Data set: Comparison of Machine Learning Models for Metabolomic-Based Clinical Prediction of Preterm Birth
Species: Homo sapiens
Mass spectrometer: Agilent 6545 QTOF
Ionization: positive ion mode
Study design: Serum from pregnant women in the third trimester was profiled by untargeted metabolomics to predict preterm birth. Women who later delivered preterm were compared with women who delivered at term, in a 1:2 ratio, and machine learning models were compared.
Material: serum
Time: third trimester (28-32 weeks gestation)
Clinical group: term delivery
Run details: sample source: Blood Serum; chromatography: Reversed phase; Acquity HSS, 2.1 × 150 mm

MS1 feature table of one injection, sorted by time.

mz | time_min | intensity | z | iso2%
219.897 | 0.15 | 4.6e2 | - | -
107.966 | 0.15 | 3.5e2 | - | -
117.934 | 0.23 | 3.9e2 | - | -
143.959 | 0.37 | 3.3e2 | - | -
199.976 | 0.38 | 4.7e2 | - | -
69.495 | 0.38 | 3.7e2 | - | -
117.935 | 0.45 | 3.3e2 | - | -
63.003 | 0.48 | 4.7e2 | - | -
69.495 | 0.49 | 3.5e2 | - | -
107.966 | 0.51 | 3.6e2 | - | -
69.495 | 0.60 | 3.3e2 | - | -
63.003 | 0.60 | 4.7e2 | - | -
142.976 | 0.61 | 4.6e2 | - | -
157.083 | 0.66 | 7.3e2 | - | -
154.966 | 0.69 | 4.5e2 | - | -
143.959 | 0.70 | 3.8e2 | - | -
184.986 | 0.70 | 3.5e2 | - | -
89.009 | 0.70 | 3.4e2 | - | -
83.015 | 0.74 | 5.4e2 | - | -
74.531 | 0.75 | 5.6e2 | - | -
84.011 | 0.75 | 7.6e2 | - | -
123.092 | 0.75 | 3.8e2 | - | -
82.039 | 0.76 | 8.0e2 | - | -
74.032 | 0.76 | 7.5e2 | - | -
88.991 | 0.76 | 3.4e2 | - | -
128.019 | 0.76 | 1.3e3 | - | -
105.003 | 0.76 | 8.3e2 | - | -
68.982 | 0.76 | 5.0e2 | - | -
309.165 | 0.77 | 1.2e3 | - | -
133.097 | 0.77 | 1.0e3 | - | -
116.070 | 0.77 | 6.2e2 | - | -
220.934 | 0.78 | 6.1e2 | - | -
243.941 | 0.78 | 4.0e2 | - | -
288.921 | 0.79 | 8.3e2 | - | -
272.944 | 0.79 | 5.7e2 | - | -
310.186 | 0.79 | 4.4e2 | - | -
156.077 | 0.80 | 9.7e2 | - | -
170.093 | 0.80 | 3.5e2 | - | -
189.160 | 0.80 | 1.4e3 | - | -
169.095 | 0.80 | 1.1e3 | - | -
292.197 | 0.80 | 4.0e2 | - | -
177.061 | 0.81 | 5.9e2 | - | -
676.859 | 0.81 | 4.6e2 | - | -
540.887 | 0.81 | 4.4e2 | - | -
348.014 | 0.81 | 3.5e2 | - | -
472.900 | 0.81 | 3.3e2 | - | -
287.070 | 0.81 | 8.8e2 | - | -
212.040 | 0.81 | 6.1e2 | - | -
179.090 | 0.81 | 5.5e2 | - | -
259.064 | 0.81 | 4.5e2 | - | -
200.041 | 0.81 | 3.4e2 | - | -
355.056 | 0.82 | 7.2e2 | - | -
235.057 | 0.82 | 6.2e2 | - | -
608.873 | 0.82 | 4.7e2 | - | -
327.051 | 0.82 | 1.3e3 | - | -
310.912 | 0.82 | 7.4e2 | - | -
880.819 | 0.82 | 3.3e2 | - | -
736.855 | 0.83 | 1.2e3 | - | -
668.868 | 0.83 | 1.1e3 | - | -
804.843 | 0.83 | 7.9e2 | - | -
600.880 | 0.83 | 7.3e2 | - | -
872.829 | 0.83 | 6.2e2 | - | -
940.816 | 0.83 | 5.8e2 | - | -
650.848 | 0.83 | 4.5e2 | - | -
744.845 | 0.83 | 4.4e2 | - | -
974.810 | 0.83 | 2.2e3 | - | -
446.886 | 0.83 | 1.1e3 | - | -
378.899 | 0.83 | 1.0e3 | - | -
514.873 | 0.83 | 6.2e2 | - | -
718.836 | 0.83 | 5.2e2 | - | -
582.861 | 0.83 | 4.7e2 | - | -
476.185 | 0.84 | 1.3e3 | - | -
364.052 | 0.84 | 7.0e2 | - | -
106.951 | 0.84 | 5.5e2 | - | -
760.820 | 0.85 | 1.3e3 | - | -
552.040 | 0.85 | 7.7e2 | - | -
198.974 | 0.85 | 5.2e2 | - | -
302.073 | 0.85 | 3.9e2 | - | -
556.858 | 0.85 | 1.9e3 | - | -
624.845 | 0.85 | 1.7e3 | - | -
692.832 | 0.85 | 1.5e3 | - | -
490.869 | 0.85 | 5.6e2 | - | -
558.856 | 0.85 | 5.2e2 | - | -
422.881 | 0.86 | 8.5e2 | - | -
354.894 | 0.86 | 8.0e2 | - | -
682.803 | 0.86 | 7.4e2 | - | -
614.816 | 0.86 | 6.6e2 | - | -
284.909 | 0.86 | 1.0e3 | - | -
412.852 | 0.86 | 8.5e2 | - | -
478.842 | 0.86 | 7.4e2 | - | -
546.829 | 0.86 | 7.3e2 | - | -
480.839 | 0.86 | 5.6e2 | - | -
232.896 | 0.87 | 1.1e3 | - | -
410.854 | 0.87 | 1.1e3 | - | -
342.868 | 0.87 | 8.1e2 | - | -
344.864 | 0.87 | 4.4e2 | - | -
274.880 | 0.87 | 6.6e2 | - | -
400.826 | 0.87 | 6.0e2 | - | -
474.023 | 0.87 | 4.2e2 | - | -
206.894 | 0.88 | 1.8e3 | - | -
